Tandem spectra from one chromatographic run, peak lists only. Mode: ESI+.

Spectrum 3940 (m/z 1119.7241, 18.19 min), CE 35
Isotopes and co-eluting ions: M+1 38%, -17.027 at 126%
MAIN PEAKS (10-100%): [410.433 442.261 616.447 633.230 796.619 810.797 968.457 998.323 1031.160 1047.093 1065.182 1075.559 1087.008 1100.548 1101.934]
OTHER PEAKS (0-10%): [778.905]

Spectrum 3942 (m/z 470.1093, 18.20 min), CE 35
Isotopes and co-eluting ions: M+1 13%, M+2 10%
MAIN PEAKS (10-100%): [251.022 306.033 341.013 380.073]
OTHER PEAKS (0-10%): [177.030 211.106 339.056 340.373 395.023 452.100]

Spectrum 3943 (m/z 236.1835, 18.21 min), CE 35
MAIN PEAKS (10-100%): [86.121 166.094]

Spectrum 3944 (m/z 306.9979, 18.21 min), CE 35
MAIN PEAKS (10-100%): [130.143 191.163 245.985 246.972 262.961 265.958 278.243 278.976 280.246 288.309 289.021 298.672]
OTHER PEAKS (0-10%): [222.124 227.012 249.205 251.162 260.179 262.251 269.782 271.144 276.806 285.332]

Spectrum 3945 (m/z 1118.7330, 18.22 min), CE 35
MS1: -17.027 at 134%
MAIN PEAKS (10-100%): [347.255 407.390 633.294 1030.418 1051.378 1101.389]

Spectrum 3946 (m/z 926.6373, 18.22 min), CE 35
MAIN PEAKS (10-100%): [853.463 861.003 871.913 875.797 882.758 883.755 884.997 886.893 887.638 889.245 890.074 893.934 897.228 898.279 904.061 906.669 907.455 908.406 910.411 911.290 912.920 914.939]

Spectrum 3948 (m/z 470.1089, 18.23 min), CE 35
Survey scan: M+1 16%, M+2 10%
MAIN PEAKS (10-100%): [251.072 306.017 340.908 380.022]
OTHER PEAKS (0-10%): [177.090 211.088 283.127 339.027 394.939 412.077 452.109]

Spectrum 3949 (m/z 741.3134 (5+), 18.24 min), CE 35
MAIN PEAKS (10-100%): [709.181 723.394 725.245 727.153 728.754 876.814 879.117 881.112 881.750 882.725 883.481 885.768 889.006 889.837 891.269 893.892 894.550 896.724 898.191 901.293 904.820 908.716]

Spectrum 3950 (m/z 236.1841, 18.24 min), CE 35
MAIN PEAKS (10-100%): [86.097 87.105 166.172]

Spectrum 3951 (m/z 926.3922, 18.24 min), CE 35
MAIN PEAKS (10-100%): [872.004 875.922 877.797 882.347 883.346 884.838 886.310 887.093 889.094 889.876 893.205 893.831 894.473 897.949 898.804 904.190 906.346 907.158 908.639 910.957 913.107 915.093]

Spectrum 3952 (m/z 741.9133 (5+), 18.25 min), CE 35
MAIN PEAKS (10-100%): [723.456 724.857 726.720 727.444 728.407 729.052 876.573 879.521 881.644 883.418 885.753 886.612 889.593 890.503 893.556 894.428 898.245 899.084 901.380 904.391 908.682 909.623]

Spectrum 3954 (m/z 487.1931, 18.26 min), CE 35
MAIN PEAKS (10-100%): [325.159 441.020 469.160]
OTHER PEAKS (0-10%): [341.350 381.046 398.997 422.921 468.237 471.691 478.030]

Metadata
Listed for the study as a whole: Allium tuberosum, Allium fistulosum x Allium tuberosum, Allium fistulosum, blank sample
Acquired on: LTQ-FT (Thermo Fisher Scientific)
Run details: cultivar: Kinumidori; tissue: leaf; organism: Allium tuberosum
Data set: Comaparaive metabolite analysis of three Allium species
